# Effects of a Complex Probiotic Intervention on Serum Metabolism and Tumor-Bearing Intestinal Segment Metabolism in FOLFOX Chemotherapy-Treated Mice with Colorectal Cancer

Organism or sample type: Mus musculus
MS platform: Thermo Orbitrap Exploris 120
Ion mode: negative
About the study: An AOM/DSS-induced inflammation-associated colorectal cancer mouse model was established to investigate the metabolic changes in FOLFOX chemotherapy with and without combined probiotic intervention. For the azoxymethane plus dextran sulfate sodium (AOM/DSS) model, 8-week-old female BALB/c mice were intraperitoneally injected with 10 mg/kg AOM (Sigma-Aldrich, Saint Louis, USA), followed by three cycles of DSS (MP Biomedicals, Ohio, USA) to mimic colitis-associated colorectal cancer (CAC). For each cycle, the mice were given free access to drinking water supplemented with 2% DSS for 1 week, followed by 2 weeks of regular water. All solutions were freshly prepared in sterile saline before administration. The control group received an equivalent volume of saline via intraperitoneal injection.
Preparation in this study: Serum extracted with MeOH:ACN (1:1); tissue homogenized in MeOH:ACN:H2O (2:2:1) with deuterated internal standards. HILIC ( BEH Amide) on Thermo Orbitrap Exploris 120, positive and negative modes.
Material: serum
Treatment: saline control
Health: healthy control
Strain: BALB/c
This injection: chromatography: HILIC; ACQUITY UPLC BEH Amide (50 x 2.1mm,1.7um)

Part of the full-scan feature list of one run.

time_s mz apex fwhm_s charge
12 141.016 3.5e6 3 -
12 98.949 8.8e6 2 -
12 353.825 6.6e6 2 -
13 201.022 3.6e8 3 1
13 188.985 1.7e8 3 1
13 349.001 7.2e7 3 1
13 117.020 4.5e7 3 -
13 931.611 3.1e7 2 -
13 335.058 1.0e7 2 -
13 204.980 8.9e6 3 -
13 377.068 6.9e6 3 -
13 245.011 4.4e6 4 -
13 269.044 4.1e6 3 -
13 293.177 2.5e6 2 -
14 465.303 1.8e9 3 1
14 187.006 8.4e8 3 1
14 172.991 5.8e8 3 1
14 321.042 2.5e8 3 1
14 333.006 9.8e7 3 1
14 479.318 7.8e7 3 1
14 203.001 3.8e7 3 1
14 477.302 3.4e7 3 1
14 337.037 2.8e7 3 1
14 493.333 2.7e7 3 1
14 363.016 1.9e7 3 1
14 463.287 1.5e7 3 -
14 335.022 1.3e7 4 1
14 245.048 1.2e7 3 -
14 259.082 1.2e7 3 -
14 93.034 9.7e6 2 -
14 491.318 8.6e6 3 -
14 153.019 8.4e6 2 -
14 265.147 8.3e6 3 -
14 291.035 4.0e6 4 -
14 505.333 3.7e6 3 -
14 109.029 2.3e6 3 -
14 311.167 8.4e7 3 1
14 325.183 7.8e7 3 1
14 339.198 4.3e7 3 -
14 297.152 2.8e7 3 -
14 678.311 1.8e7 3 -
14 353.032 6.4e6 3 -
14 481.296 5.0e6 2 -
14 247.027 3.5e6 3 -
14 509.328 3.1e6 5 -
14 293.014 2.4e6 4 -
15 212.001 3.7e9 3 1
15 425.010 2.1e7 3 1
15 446.992 1.6e7 3 1
15 188.001 1.5e7 3 -
15 79.957 1.5e7 4 -
15 291.958 1.2e7 2 -
15 462.966 8.8e6 5 -
15 79.955 8.3e6 3 -
15 132.045 8.3e6 3 -
15 126.904 5.3e6 3 -
16 223.027 4.7e7 3 -
16 239.059 4.2e7 3 -
16 165.040 2.6e7 3 -
16 313.077 2.4e7 3 1
16 602.444 2.1e7 2 1
16 425.162 1.9e7 2 1
16 112.985 1.7e7 3 -
16 217.017 1.5e7 4 -
16 574.449 1.3e7 2 -
16 677.533 1.2e7 2 -
16 616.460 1.1e7 2 -
16 470.068 1.1e7 3 -
16 498.099 1.1e7 3 -
16 297.046 1.0e7 3 -
16 303.051 8.1e6 3 -
16 224.026 7.8e6 2 -
16 675.517 5.4e6 2 -
16 1010.752 5.3e6 3 1
16 240.057 5.1e6 3 -
16 225.024 4.3e6 3 -
16 560.433 4.0e6 2 -
16 653.533 3.1e6 2 -
16 166.040 2.2e6 2 -
16 294.004 2.1e6 3 -
16 653.298 3.5e7 3 1
16 233.011 7.4e6 5 -
16 211.133 6.7e6 2 -
16 984.738 6.5e6 3 1
16 986.752 6.1e6 3 1
16 988.767 6.0e6 3 -
16 1012.768 5.8e6 3 1
16 1014.782 3.9e6 3 -
16 141.016 3.8e6 4 -
16 859.620 2.2e6 3 -
17 473.216 7.9e7 3 -
17 158.060 5.4e7 3 -
17 239.128 4.1e7 2 -
17 203.996 5.5e6 4 -
17 218.996 5.1e6 5 -
18 195.138 3.3e7 2 -
18 242.012 1.1e7 4 -
18 279.232 1.7e9 3 1
18 281.247 1.3e9 6 1
18 303.232 9.7e8 2 1
